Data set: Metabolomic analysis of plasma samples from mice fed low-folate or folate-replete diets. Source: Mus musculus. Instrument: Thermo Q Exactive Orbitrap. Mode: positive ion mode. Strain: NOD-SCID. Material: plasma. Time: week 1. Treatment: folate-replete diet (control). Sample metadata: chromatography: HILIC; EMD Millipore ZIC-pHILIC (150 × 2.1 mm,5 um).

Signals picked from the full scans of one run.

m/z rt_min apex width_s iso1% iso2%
892.860 7.32 1.6e6 28 - -
893.290 7.32 1.3e6 29 - -
927.350 7.34 1.5e6 20 - -
893.433 7.34 1.3e6 18 - -
893.146 7.36 1.9e6 24 - -
152.057 7.36 1.9e6 13 5 -
284.099 7.36 1.2e6 14 12 -
116.065 7.42 1.3e6 9 - -
116.071 7.48 3.3e8 13 0 -
122.084 7.48 6.2e7 12 - -
70.065 7.48 8.9e6 13 7 -
75.076 7.48 4.8e6 9 - -
731.238 7.48 2.9e6 14 55 -
121.081 7.48 2.3e6 13 - -
219.019 7.48 1.2e6 13 - -
117.074 7.50 1.9e7 13 2 -
116.066 7.52 2.5e6 8 - -
116.038 7.52 1.4e6 14 - -
327.158 7.52 1.2e6 19 17 -
158.154 7.54 1.0e7 9 - -
189.123 7.62 4.1e6 13 10 4
971.029 7.64 1.3e6 40 - -
182.081 7.71 7.5e7 13 11 1
136.076 7.71 3.6e7 13 8 -
165.055 7.71 2.9e7 13 10 -
170.092 7.71 1.7e7 18 8 -
123.044 7.71 1.2e7 13 9 -
119.049 7.71 7.2e6 13 8 -
174.085 7.71 7.2e6 14 - -
970.587 7.71 3.6e6 25 - -
970.364 7.71 3.0e6 38 - -
156.074 7.71 1.8e6 13 - -
191.105 7.71 1.4e6 13 - -
192.108 7.73 2.2e7 14 - -
145.100 7.73 8.1e6 14 - -
147.044 7.73 6.9e6 13 9 -
130.068 7.73 3.2e6 13 - -
127.076 7.73 1.8e6 15 - -
118.086 7.75 4.3e6 22 - -
968.917 7.75 2.8e6 35 - -
968.361 7.77 4.0e6 39 - -
229.155 7.77 3.2e6 13 13 -
146.081 7.77 1.6e6 11 - -
968.584 7.79 4.4e6 44 - -
968.806 7.79 3.3e6 35 - -
969.028 7.79 1.7e6 33 46 -
970.919 7.81 1.5e6 29 - -
969.140 7.81 1.2e6 21 - -
970.475 7.83 3.5e6 35 - -
873.528 7.83 2.3e6 40 - -
968.472 7.85 4.5e6 41 - -
968.695 7.87 4.4e6 39 - -
970.809 7.87 1.8e6 40 - -
162.105 7.89 3.1e6 8 - -
970.141 7.89 1.8e6 17 48 24
783.756 7.89 1.3e6 5 - -
970.253 7.91 2.8e6 24 - -
873.427 7.91 2.6e6 31 57 -
124.087 7.91 2.0e6 11 - -
873.328 7.91 2.0e6 27 92 -
162.166 7.91 1.6e6 12 - -
273.108 7.91 1.5e6 19 15 -
970.698 7.93 2.8e6 37 - -
163.110 7.93 1.7e6 12 - -
875.230 7.93 1.5e6 24 - -
162.112 7.95 4.4e8 12 8 1
873.628 7.95 2.9e6 19 - -
968.250 7.95 1.9e6 34 47 -
873.729 7.95 1.8e6 28 - -
160.133 7.97 3.9e7 12 9 2
162.106 7.99 2.8e6 12 - -
162.058 7.99 1.7e6 12 11 -
875.131 7.99 1.3e6 35 - -
146.118 8.01 8.7e6 12 6 -
873.228 8.01 1.4e6 35 - -
144.982 8.03 6.9e6 34 - -
279.101 8.05 3.0e6 11 10 -
244.129 8.07 1.2e6 25 - -
124.087 8.09 1.8e6 241 - -
203.053 8.13 1.7e7 16 7 1
234.077 8.13 1.4e7 36 8 5
250.051 8.13 2.1e6 126 - -
203.139 8.17 2.9e6 12 9 -
175.108 8.18 5.3e6 14 8 -
104.071 8.22 1.8e6 20 - -
166.053 8.26 1.2e7 12 5 5
188.035 8.26 2.4e6 11 - -
149.027 8.26 1.7e6 11 9 -
106.086 8.30 3.8e7 8 - -
247.129 8.36 2.7e6 12 12 -
106.086 8.40 3.8e7 13 4 -
88.076 8.40 3.1e6 18 - -
205.068 8.42 1.4e6 12 - -
148.097 8.54 1.2e6 11 - -
241.129 8.56 4.4e6 9 10 -
174.087 8.60 1.7e6 12 9 -
200.103 8.62 2.5e6 11 9 -
302.070 8.71 1.4e7 10 6 3
301.074 8.71 3.4e6 10 - -
386.146 8.75 7.2e6 9 12 -
385.149 8.75 1.8e6 9 - -
252.108 8.75 1.6e6 9 - -
713.065 8.75 1.5e6 8 - -
711.068 8.75 1.3e6 8 - -
715.062 8.75 1.2e6 8 - -
338.050 8.75 1.2e6 9 - -
198.097 8.77 1.0e7 7 8 -
180.087 8.77 4.4e6 7 6 -
282.118 8.77 2.0e6 9 - -
145.050 8.77 1.7e6 7 - -
85.028 8.77 1.6e6 7 - -
212.095 8.79 1.6e8 23 7 5
307.026 8.79 4.3e6 6 - -
203.053 8.81 3.9e7 7 6 1
74.060 8.81 1.3e7 5 3 -
244.079 8.81 3.5e6 6 - -
120.065 8.83 8.6e7 9 5 -
102.055 8.83 2.1e7 9 4 -
391.101 8.83 1.3e7 8 14 -
390.105 8.83 3.5e6 7 - -
90.055 8.83 2.4e6 3 - -
407.075 8.83 2.2e6 8 16 -
446.158 8.83 2.1e6 10 - -
286.139 8.83 1.8e6 9 - -
488.177 8.83 1.8e6 9 19 -
78.067 8.83 1.4e6 9 - -
234.077 8.85 1.1e7 8 8 -
125.076 8.85 6.7e6 8 - -
250.051 8.85 1.6e6 8 - -
336.087 8.87 2.8e6 9 - -
107.065 8.87 1.8e6 10 - -
184.073 8.87 1.8e6 21 - -
258.099 8.87 1.5e6 16 - -
362.083 8.89 1.6e6 14 - -
95.060 8.89 1.2e6 121 - -
258.110 8.91 2.4e8 15 8 1
156.077 8.91 1.6e8 24 6 -
110.071 8.91 2.0e7 23 - -
132.072 8.91 7.8e6 10 - -
132.071 8.91 6.7e6 9 - -
104.107 8.91 1.8e6 14 - -
280.092 8.92 1.0e7 12 - -
343.164 8.92 3.1e6 16 - -
708.326 8.92 2.1e6 8 - -
743.641 8.92 1.5e6 10 - -
132.087 8.92 1.4e6 12 - -
296.065 8.92 1.2e6 10 - -
178.059 8.94 2.9e6 13 - -
87.079 8.94 1.2e6 9 - -
132.077 8.96 1.4e9 12 0 -
133.080 8.96 6.4e7 12 9 -
133.074 8.96 1.6e7 8 6 -
114.066 8.96 6.7e6 12 - -
263.146 8.96 5.1e6 9 10 -
389.179 8.96 1.6e6 8 - -
708.277 8.98 1.7e6 8 - -
853.558 8.98 1.5e6 6 - -
90.055 9.00 4.6e7 7 3 -
132.071 9.00 8.5e6 12 - -
132.038 9.00 4.9e6 6 - -
132.083 9.00 3.8e6 12 - -
676.128 9.00 1.9e6 6 - -
743.541 9.02 1.8e6 13 - -
874.751 9.02 1.5e6 10 - -
190.119 9.04 1.4e6 10 - -
165.088 9.06 5.3e7 23 - -
118.079 9.06 1.3e7 22 - -
441.162 9.06 4.0e6 15 - -
164.085 9.06 2.4e6 22 - -
94.062 9.06 2.4e6 12 - -
132.067 9.08 1.6e7 10 7 -
129.066 9.08 2.3e6 10 - -
157.074 9.08 1.8e6 22 - -
458.167 9.08 1.5e6 10 - -
111.075 9.08 1.3e6 23 - -
156.083 9.08 1.2e6 21 - -
217.129 9.10 1.2e6 10 - -
230.096 9.12 6.1e6 12 11 -
164.091 9.12 1.2e6 24 - -
390.105 9.14 3.1e6 13 - -
306.030 9.14 1.3e6 10 - -
203.053 9.16 3.9e7 9 7 1
391.101 9.16 1.2e7 13 15 4
307.026 9.16 4.9e6 10 9 -
244.079 9.16 3.2e6 9 - -
407.075 9.16 1.8e6 14 - -
281.030 9.16 1.7e6 10 - -
708.229 9.16 1.2e6 22 - -
304.150 9.18 3.9e6 9 13 -
386.146 9.18 3.3e6 9 17 -
616.175 9.18 2.9e6 22 44 -
302.070 9.18 2.7e6 12 - -
309.129 9.19 2.3e6 10 - -
782.672 9.19 1.2e6 6 - -
130.050 9.21 1.6e8 5 - -
169.058 9.23 1.4e7 3 - -
189.123 9.23 2.0e6 10 - -
147.069 9.25 1.2e6 15 - -
101.071 9.27 6.6e6 6 - -
146.092 9.27 6.0e6 10 - -
